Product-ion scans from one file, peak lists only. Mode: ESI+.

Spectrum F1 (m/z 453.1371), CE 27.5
67.0549:1 70.0658:1 81.0341:1 81.0706:1 85.0290:1 91.0548:1 93.0703:1 121.0285:1 152.0570:1 453.1371:100

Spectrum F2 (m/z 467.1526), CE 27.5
67.0549:1 69.0342:2 70.0658:1 81.0703:1 84.0814:1 85.0290:1 86.0969:2 91.0547:1 147.0440:1 467.1526:100

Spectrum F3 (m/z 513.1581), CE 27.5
70.0660:1 74.0608:1 79.0548:1 85.0291:1 107.0860:1 109.0290:1 147.0440:1 175.0394:1 207.0654:1 513.1581:100

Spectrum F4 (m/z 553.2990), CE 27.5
56.9656:1 67.0550:1 79.0549:1 91.0549:1 107.0861:1 109.1013:1 147.0448:1 203.0530:1 317.1971:1 553.2989:100

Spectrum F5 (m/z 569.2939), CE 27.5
86.0971:5 125.0002:3 147.0444:2 184.0738:13 185.0770:2 270.0530:3 315.0503:21 331.0808:46 441.2101:3 569.2938:100

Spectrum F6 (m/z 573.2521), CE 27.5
70.0661:1 84.0815:1 85.0291:1 95.0498:1 151.0386:1 177.0551:1 203.0539:1 393.1895:2 411.2021:1 573.2524:100

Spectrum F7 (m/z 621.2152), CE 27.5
70.0660:1 84.0812:1 85.0291:1 91.0548:1 97.0291:1 105.0705:1 121.0292:1 177.0549:1 207.0665:1 621.2157:100

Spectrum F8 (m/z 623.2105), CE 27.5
70.0660:2 84.0814:1 85.0290:2 91.0550:2 97.0289:1 147.0446:2 177.0551:2 181.0498:1 479.1534:1 623.2100:100

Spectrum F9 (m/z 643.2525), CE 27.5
67.0551:1 69.0706:1 71.0510:1 79.0550:1 81.0703:1 91.0547:1 93.0707:1 107.0863:1 643.2527:100

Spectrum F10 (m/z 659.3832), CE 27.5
56.9651:10 199.0643:7 229.0748:7 257.0697:18 258.0777:18 331.1581:22 349.1686:100 367.1793:36 390.1955:11 659.3833:30

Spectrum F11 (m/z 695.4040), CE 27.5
213.0798:7 231.0903:7 255.0905:7 269.1060:27 287.1165:8 331.1578:8 349.1685:15 367.1792:100 385.1898:12 695.4119:9

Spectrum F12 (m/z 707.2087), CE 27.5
143.0190:17 155.0190:11 161.0296:15 173.0296:15 185.0296:33 197.0296:14 245.0508:100 275.0613:11 365.0931:43 425.1143:37

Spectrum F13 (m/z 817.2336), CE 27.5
105.0703:6 133.0650:18 137.0598:6 270.0524:7 295.0966:4 307.0966:5 315.0500:29 316.0567:4 331.0812:100 655.1805:5

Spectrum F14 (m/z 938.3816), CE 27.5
138.0914:77 239.1180:96 251.1177:67 265.1333:81 281.1284:86 606.2431:76 624.2563:95 636.2552:100 725.3180:84 753.3130:77

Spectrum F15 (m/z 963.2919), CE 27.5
105.0703:4 133.0650:13 137.0599:3 270.0524:7 295.0963:4 307.0968:3 315.0499:29 316.0573:4 331.0812:100 655.1816:10

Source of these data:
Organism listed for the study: Phyllostachys edulis
Instrument: Q Exactive
Study: Reference metabolome of Phyllostachys edulis, several tissues, redundant spectra removed
